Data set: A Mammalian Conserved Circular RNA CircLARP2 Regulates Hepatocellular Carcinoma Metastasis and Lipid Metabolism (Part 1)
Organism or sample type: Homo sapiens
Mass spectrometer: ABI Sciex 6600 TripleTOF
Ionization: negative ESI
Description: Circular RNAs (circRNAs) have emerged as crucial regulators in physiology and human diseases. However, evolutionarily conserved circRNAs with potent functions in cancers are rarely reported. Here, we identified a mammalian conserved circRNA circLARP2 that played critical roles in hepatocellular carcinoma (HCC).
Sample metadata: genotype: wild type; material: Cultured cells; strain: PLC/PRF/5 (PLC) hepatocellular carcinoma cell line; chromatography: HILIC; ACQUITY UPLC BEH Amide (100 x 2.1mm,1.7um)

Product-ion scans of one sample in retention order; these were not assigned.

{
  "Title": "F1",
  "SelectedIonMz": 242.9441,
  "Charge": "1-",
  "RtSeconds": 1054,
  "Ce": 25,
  "m_z": [174.956, 146.961, 189.008],
  "i": [1000, 249, 13]
}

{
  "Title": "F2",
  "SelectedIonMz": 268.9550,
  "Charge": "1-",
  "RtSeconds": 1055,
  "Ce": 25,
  "m_z": [132.979, 200.967, 144.737, 94.343, 76.657],
  "i": [1000, 201, 101, 98, 97]
}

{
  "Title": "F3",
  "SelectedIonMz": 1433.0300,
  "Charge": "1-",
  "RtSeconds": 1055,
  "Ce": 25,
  "m_z": [78.958, 1074.301, 1274.414, 919.314, 302.135],
  "i": [1000, 748, 700, 691, 668]
}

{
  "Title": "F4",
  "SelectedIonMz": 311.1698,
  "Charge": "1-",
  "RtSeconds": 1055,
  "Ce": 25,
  "m_z": [174.956, 311.170, 146.961, 301.902, 242.944, 210.892],
  "i": [1000, 772, 59, 50, 30, 26]
}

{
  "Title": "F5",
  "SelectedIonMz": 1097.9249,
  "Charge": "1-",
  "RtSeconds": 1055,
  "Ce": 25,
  "m_z": [283.266, 1037.903, 216.264, 579.741, 132.015, 854.695, 237.232, 275.323],
  "i": [1000, 834, 647, 574, 496, 463, 422, 399]
}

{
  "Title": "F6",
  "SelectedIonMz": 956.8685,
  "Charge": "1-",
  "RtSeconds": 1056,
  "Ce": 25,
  "m_z": [281.251, 153.270, 164.161, 161.261, 178.108],
  "i": [1000, 669, 639, 564, 536]
}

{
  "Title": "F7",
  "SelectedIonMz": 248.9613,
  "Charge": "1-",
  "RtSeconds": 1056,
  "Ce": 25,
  "m_z": [112.985, 180.973],
  "i": [1000, 20]
}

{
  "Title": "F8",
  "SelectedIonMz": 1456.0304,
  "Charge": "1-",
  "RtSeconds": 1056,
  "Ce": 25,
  "m_z": [281.249, 78.958, 417.244, 152.996, 699.511, 216.180, 417.125, 211.026, 210.158, 279.229, 350.834, 340.733],
  "i": [1000, 313, 292, 277, 227, 172, 170, 168, 145, 142, 136, 135]
}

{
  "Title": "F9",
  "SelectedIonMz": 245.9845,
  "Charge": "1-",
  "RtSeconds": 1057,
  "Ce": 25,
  "m_z": [99.924, 115.920, 166.393, 87.440, 189.448],
  "i": [1000, 972, 903, 811, 674]
}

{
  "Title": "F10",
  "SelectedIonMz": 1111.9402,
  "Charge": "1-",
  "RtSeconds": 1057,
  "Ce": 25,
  "m_z": [1051.906, 767.650, 283.265, 981.211, 274.977, 370.232, 989.990, 215.806, 913.513, 842.980, 950.519, 363.751, 168.041],
  "i": [1000, 607, 514, 402, 368, 360, 342, 331, 323, 320, 312, 302, 275]
}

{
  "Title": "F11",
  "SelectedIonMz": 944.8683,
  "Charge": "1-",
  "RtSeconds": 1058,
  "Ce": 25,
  "m_z": [281.250, 489.791, 278.999, 137.933],
  "i": [1000, 832, 691, 675]
}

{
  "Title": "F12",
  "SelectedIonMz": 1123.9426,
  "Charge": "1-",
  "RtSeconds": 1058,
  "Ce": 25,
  "m_z": [1063.918, 217.910, 283.265, 332.889, 781.920, 269.197, 663.226, 443.476, 523.999, 172.885, 209.864, 238.005, 266.971],
  "i": [1000, 657, 572, 547, 547, 462, 458, 455, 448, 439, 429, 418, 408]
}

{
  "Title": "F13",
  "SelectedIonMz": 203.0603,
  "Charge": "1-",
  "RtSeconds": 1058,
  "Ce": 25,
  "m_z": [161.013, 203.061, 114.938, 118.966, 160.893, 156.999, 158.997, 201.044, 175.064, 179.960],
  "i": [1000, 276, 135, 84, 74, 54, 36, 27, 25, 21]
}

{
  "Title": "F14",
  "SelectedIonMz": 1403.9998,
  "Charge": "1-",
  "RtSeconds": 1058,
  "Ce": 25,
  "m_z": [255.233, 281.251, 152.996, 391.228, 78.958, 673.488, 1403.997, 897.919, 337.152, 849.424, 261.996, 374.912],
  "i": [1000, 628, 609, 403, 313, 272, 261, 193, 162, 157, 155, 147]
}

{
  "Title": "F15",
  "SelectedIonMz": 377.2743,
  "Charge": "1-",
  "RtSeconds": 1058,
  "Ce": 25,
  "m_z": [214.457, 115.274, 125.248, 168.645, 108.951, 100.675, 82.993, 123.325],
  "i": [1000, 529, 466, 459, 456, 443, 431, 430]
}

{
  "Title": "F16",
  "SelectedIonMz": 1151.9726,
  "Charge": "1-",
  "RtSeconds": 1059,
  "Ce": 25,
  "m_z": [1091.950, 215.822, 309.281, 781.671, 914.800, 168.043, 892.179, 732.233, 907.475, 147.861, 535.109, 328.107, 891.931, 473.082, 170.111],
  "i": [1000, 802, 668, 636, 509, 481, 480, 471, 465, 464, 447, 440, 418, 413, 392]
}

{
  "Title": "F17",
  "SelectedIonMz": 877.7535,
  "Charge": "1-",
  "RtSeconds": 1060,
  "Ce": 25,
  "m_z": [699.564, 716.199, 737.873, 272.077, 119.089],
  "i": [1000, 958, 875, 801, 782]
}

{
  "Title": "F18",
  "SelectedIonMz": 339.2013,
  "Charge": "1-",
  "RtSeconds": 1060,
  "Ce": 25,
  "m_z": [339.201, 203.936, 202.965, 271.227, 300.043, 286.934, 286.891, 209.196],
  "i": [1000, 28, 24, 23, 23, 21, 21, 21]
}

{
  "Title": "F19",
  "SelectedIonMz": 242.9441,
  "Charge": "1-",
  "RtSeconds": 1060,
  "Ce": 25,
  "m_z": [174.956, 146.961, 189.008],
  "i": [1000, 251, 15]
}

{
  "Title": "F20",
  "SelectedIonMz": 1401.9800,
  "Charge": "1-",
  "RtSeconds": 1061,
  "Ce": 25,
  "m_z": [253.217, 152.996, 281.250, 255.235, 78.958, 389.211, 673.489, 1362.646, 292.690, 186.047, 88.054],
  "i": [1000, 900, 735, 546, 337, 304, 300, 251, 224, 224, 205]
}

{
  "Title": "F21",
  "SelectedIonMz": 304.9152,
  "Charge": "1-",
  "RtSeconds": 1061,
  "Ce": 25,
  "m_z": [174.956, 146.961, 161.770, 110.185, 104.378, 214.495, 279.780],
  "i": [1000, 168, 50, 46, 45, 44, 43]
}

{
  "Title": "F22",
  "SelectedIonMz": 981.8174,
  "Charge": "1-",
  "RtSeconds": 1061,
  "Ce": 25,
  "m_z": [417.160, 781.164, 721.832, 691.518, 773.600, 402.036, 95.995],
  "i": [1000, 782, 739, 678, 665, 664, 661]
}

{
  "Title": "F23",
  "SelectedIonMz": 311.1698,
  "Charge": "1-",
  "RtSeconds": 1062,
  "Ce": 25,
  "m_z": [174.956, 311.169, 146.961, 242.945],
  "i": [1000, 707, 87, 28]
}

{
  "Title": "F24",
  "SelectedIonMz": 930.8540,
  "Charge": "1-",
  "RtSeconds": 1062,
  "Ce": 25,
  "m_z": [301.947, 447.388, 365.778, 296.186, 89.009],
  "i": [1000, 513, 435, 407, 383]
}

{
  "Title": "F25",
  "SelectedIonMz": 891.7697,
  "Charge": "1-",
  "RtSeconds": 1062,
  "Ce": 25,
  "m_z": [356.933, 337.816, 400.571, 146.670, 159.247, 161.212, 116.744, 121.465],
  "i": [1000, 969, 866, 826, 778, 759, 742, 683]
}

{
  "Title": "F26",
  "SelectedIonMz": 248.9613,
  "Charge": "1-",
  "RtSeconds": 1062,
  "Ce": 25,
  "m_z": [112.985, 180.973],
  "i": [1000, 18]
}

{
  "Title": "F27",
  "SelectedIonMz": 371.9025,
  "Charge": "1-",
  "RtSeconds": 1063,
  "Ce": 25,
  "m_z": [235.927, 226.888, 88.651, 291.847],
  "i": [1000, 255, 249, 229]
}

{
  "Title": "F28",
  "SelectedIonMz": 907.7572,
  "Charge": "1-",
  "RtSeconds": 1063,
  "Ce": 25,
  "m_z": [210.880, 97.143, 374.388, 114.366],
  "i": [1000, 963, 905, 845]
}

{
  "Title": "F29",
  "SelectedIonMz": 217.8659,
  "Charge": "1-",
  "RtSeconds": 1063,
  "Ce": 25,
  "m_z": [127.870, 159.860, 149.883, 96.622, 117.491],
  "i": [1000, 881, 63, 59, 59]
}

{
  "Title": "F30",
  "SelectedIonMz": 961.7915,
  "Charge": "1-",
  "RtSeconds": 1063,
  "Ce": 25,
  "m_z": [140.870, 836.369, 685.630, 230.068],
  "i": [1000, 927, 888, 768]
}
